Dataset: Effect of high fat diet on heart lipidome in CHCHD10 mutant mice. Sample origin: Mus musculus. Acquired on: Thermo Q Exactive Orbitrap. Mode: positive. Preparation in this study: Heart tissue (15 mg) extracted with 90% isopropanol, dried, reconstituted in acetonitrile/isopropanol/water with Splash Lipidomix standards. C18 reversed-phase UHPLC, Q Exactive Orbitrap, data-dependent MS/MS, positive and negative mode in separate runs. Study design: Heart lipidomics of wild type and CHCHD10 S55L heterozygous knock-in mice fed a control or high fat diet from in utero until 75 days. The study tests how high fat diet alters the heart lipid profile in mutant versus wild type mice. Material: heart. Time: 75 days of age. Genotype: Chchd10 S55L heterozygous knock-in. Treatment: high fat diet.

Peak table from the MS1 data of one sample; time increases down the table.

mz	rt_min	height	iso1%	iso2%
950.7275	23.47	4.0e5	-	-
1014.8471	23.47	3.9e5	72	-
986.8138	23.47	3.6e5	77	-
911.7907	23.47	3.4e5	-	-
822.7906	23.47	3.2e5	-	-
1020.7990	23.49	1.0e6	83	-
501.4081	23.49	3.3e5	-	-
778.7641	23.49	3.0e5	-	-
712.6805	23.49	2.9e5	-	-
639.5738	23.49	2.9e5	-	-
830.7221	23.51	1.7e6	59	-
804.7070	23.51	1.5e6	63	-
1060.8646	23.51	1.2e6	74	21
968.8206	23.51	5.2e5	86	-
482.4048	23.51	3.6e5	-	-
515.4246	23.51	3.4e5	-	-
848.8053	23.51	3.2e5	-	-
736.0603	23.51	3.2e5	-	-
1051.9142	23.51	3.2e5	-	-
1025.8962	23.51	3.1e5	-	-
871.7440	23.53	2.3e6	-	-
856.7390	23.53	1.8e6	55	-
1010.8491	23.53	1.6e6	70	25
752.7477	23.53	7.4e5	65	-
873.6934	23.53	6.6e5	-	-
984.8339	23.53	5.7e5	53	-
1018.7944	23.53	3.7e5	-	-
1173.9936	23.53	3.5e5	93	-
676.9993	23.53	3.3e5	-	-
852.7644	23.53	3.2e5	-	-
924.7518	23.55	1.7e6	-	-
659.5021	23.55	9.6e5	53	-
708.7215	23.55	6.3e5	-	-
753.5807	23.55	4.7e5	-	-
481.3308	23.55	4.0e5	-	-
977.8346	23.55	3.1e5	-	-
617.4554	23.55	3.0e5	-	-
885.6713	23.57	6.3e6	77	26
907.7258	23.57	4.4e6	84	-
892.7946	23.57	4.2e6	58	18
951.7978	23.57	4.2e6	32	-
964.8100	23.57	3.4e6	86	31
740.6754	23.57	3.3e6	43	12
936.7779	23.57	3.2e6	59	-
713.5496	23.57	3.0e6	48	-
781.6125	23.57	2.5e6	73	20
671.5023	23.57	2.2e6	56	-
603.4400	23.57	2.2e6	44	-
866.7787	23.57	1.9e6	45	-
467.3152	23.57	1.8e6	34	-
645.4869	23.57	1.8e6	41	-
909.7456	23.57	1.6e6	38	-
901.6457	23.57	1.6e6	74	-
509.3626	23.57	1.3e6	40	-
577.4247	23.57	1.2e6	50	-
727.5655	23.57	1.2e6	36	-
455.3149	23.57	1.1e6	36	-
441.2994	23.57	1.1e6	29	-
739.5659	23.57	1.1e6	68	-
523.3775	23.57	9.8e5	47	-
932.7683	23.57	9.8e5	56	-
591.4407	23.57	8.9e5	-	-
575.4089	23.57	7.7e5	-	-
807.6273	23.57	7.2e5	-	-
643.4716	23.57	6.9e5	-	-
906.7528	23.57	6.9e5	-	-
768.5997	23.57	6.7e5	-	-
592.4437	23.57	6.6e5	-	-
831.6646	23.57	6.3e5	-	-
805.7820	23.57	6.3e5	-	-
832.6683	23.57	5.7e5	-	-
507.3464	23.57	5.6e5	-	-
373.2367	23.57	5.4e5	-	-
663.9483	23.57	5.3e5	-	-
331.1899	23.57	5.2e5	-	-
549.3937	23.57	4.8e5	-	-
699.5336	23.57	4.7e5	-	-
400.2558	23.57	4.4e5	-	-
369.3511	23.57	4.0e5	-	-
563.4085	23.57	3.7e5	-	-
836.7687	23.57	3.4e5	-	-
918.8101	23.59	5.4e6	69	-
996.7992	23.59	5.2e6	77	-
944.8240	23.59	2.8e6	60	31
535.3778	23.59	2.2e6	34	-
1036.8638	23.59	1.2e6	67	-
399.2524	23.59	1.0e6	-	-
830.7938	23.59	9.1e5	-	-
767.5967	23.59	6.2e5	-	-
395.3667	23.59	6.1e5	-	-
667.6169	23.59	5.5e5	-	-
901.8021	23.59	4.0e5	-	-
846.6814	23.59	3.9e5	-	-
1192.0287	23.59	3.4e5	-	-
570.4569	23.59	3.2e5	-	-
824.7681	23.59	3.2e5	-	-
823.6775	23.61	7.8e5	-	-
810.7519	23.61	3.6e5	-	-
606.5528	23.63	9.2e5	-	-
975.7388	23.63	5.7e5	59	-
850.7841	23.63	5.4e5	-	-
550.5916	23.65	1.7e6	45	-
804.7788	23.65	1.3e6	-	-
1034.8487	23.65	8.5e5	-	-
831.7981	23.65	6.6e5	-	-
949.7237	23.65	5.9e5	-	-
547.4719	23.65	5.3e5	-	-
856.8104	23.65	5.1e5	-	-
914.7771	23.65	4.8e5	-	-
827.7098	23.65	4.7e5	-	-
938.8166	23.67	4.1e6	-	-
917.6979	23.67	2.9e6	72	32
941.8347	23.67	2.0e6	-	-
865.5527	23.67	1.9e6	51	-
849.6935	23.67	1.7e6	73	-
1066.8279	23.67	7.0e5	-	-
897.8901	23.67	6.6e5	-	-
1048.8314	23.67	6.5e5	-	-
862.7843	23.67	6.0e5	-	-
897.6541	23.67	5.2e5	-	-
877.8033	23.67	5.2e5	-	-
875.7083	23.69	3.9e6	61	-
952.8314	23.69	2.5e6	72	-
754.6910	23.69	2.5e6	48	-
879.7426	23.69	2.0e6	-	-
897.8637	23.69	1.9e6	-	-
897.6978	23.69	1.4e6	-	-
891.6844	23.69	9.3e5	58	-
904.7359	23.69	8.2e5	-	-
409.3824	23.69	6.6e5	21	-
1022.8133	23.71	1.1e6	91	-
902.8142	23.71	1.1e6	77	-
988.8321	23.71	1.0e6	62	-
1035.8508	23.71	6.0e5	-	-
698.2545	23.71	4.6e5	-	-
925.7238	23.73	4.1e6	71	-
780.7065	23.73	4.1e6	62	-
951.7397	23.73	3.3e6	74	-
1173.8006	23.73	1.2e6	86	43
1016.8612	23.73	9.5e5	100	-
847.8219	23.73	8.4e5	-	-
876.7993	23.73	7.4e5	-	-
853.7269	23.73	7.2e5	81	-
737.0572	23.73	5.5e5	-	-
597.4875	23.73	4.8e5	-	-
1004.8628	23.75	2.1e6	76	-
990.8474	23.75	2.0e6	60	-
426.4662	23.75	2.0e6	32	-
1030.8780	23.75	1.6e6	94	-
962.8163	23.75	1.2e6	93	-
941.6996	23.75	1.1e6	75	-
967.7136	23.75	7.3e5	82	-
806.7222	23.77	5.3e6	57	-
832.7379	23.77	4.8e6	59	-
706.6482	23.77	1.0e6	40	-
1038.8779	23.77	4.6e5	-	-
794.5678	23.77	3.6e5	-	-
887.7847	23.79	8.1e5	-	-
961.8015	23.79	6.6e5	-	-
634.5390	23.79	4.5e5	-	-
964.8311	23.81	2.4e6	94	-
969.7267	23.81	1.1e6	69	-
810.7492	23.81	4.2e5	-	-
864.7981	23.81	3.5e5	-	-
992.8626	23.83	3.8e6	-	-
908.7690	23.83	2.9e6	61	-
943.7134	23.83	2.8e6	61	-
920.8235	23.83	2.3e6	50	-
1024.8302	23.83	1.8e6	-	-
979.8499	23.83	1.0e6	-	-
977.7557	23.83	9.3e5	-	-
388.3416	23.83	7.1e5	-	-
1020.8850	23.83	5.7e5	-	-
1034.8995	23.83	5.4e5	-	-
931.7708	23.83	4.5e5	-	-
946.8382	23.85	2.0e6	53	-
894.8096	23.85	1.1e6	60	-
825.6918	23.85	8.0e5	-	-
1090.8774	23.85	7.9e5	-	-
858.8241	23.85	7.7e5	-	-
768.7063	23.87	6.1e6	53	14
934.7846	23.87	2.2e6	84	-
888.8015	23.87	1.7e6	-	-
878.8149	23.87	1.2e6	-	-
750.5568	23.87	9.5e5	-	-
523.4710	23.87	7.3e5	-	-
832.8106	23.89	1.1e6	49	-
575.5029	23.91	5.8e6	40	-
916.8317	23.91	5.1e6	61	-
920.7180	23.91	3.1e6	-	-
851.7088	23.91	2.9e6	69	-
890.8155	23.91	2.3e6	65	-
547.4714	23.91	1.5e6	-	-
930.8460	23.93	6.3e6	77	24
939.8111	23.93	4.2e6	-	-
768.6637	23.93	3.4e6	74	-
573.4870	23.95	1.8e6	-	-
928.8322	23.97	6.4e6	54	-
898.7108	23.97	5.3e6	-	-
919.7144	23.97	5.2e6	-	-
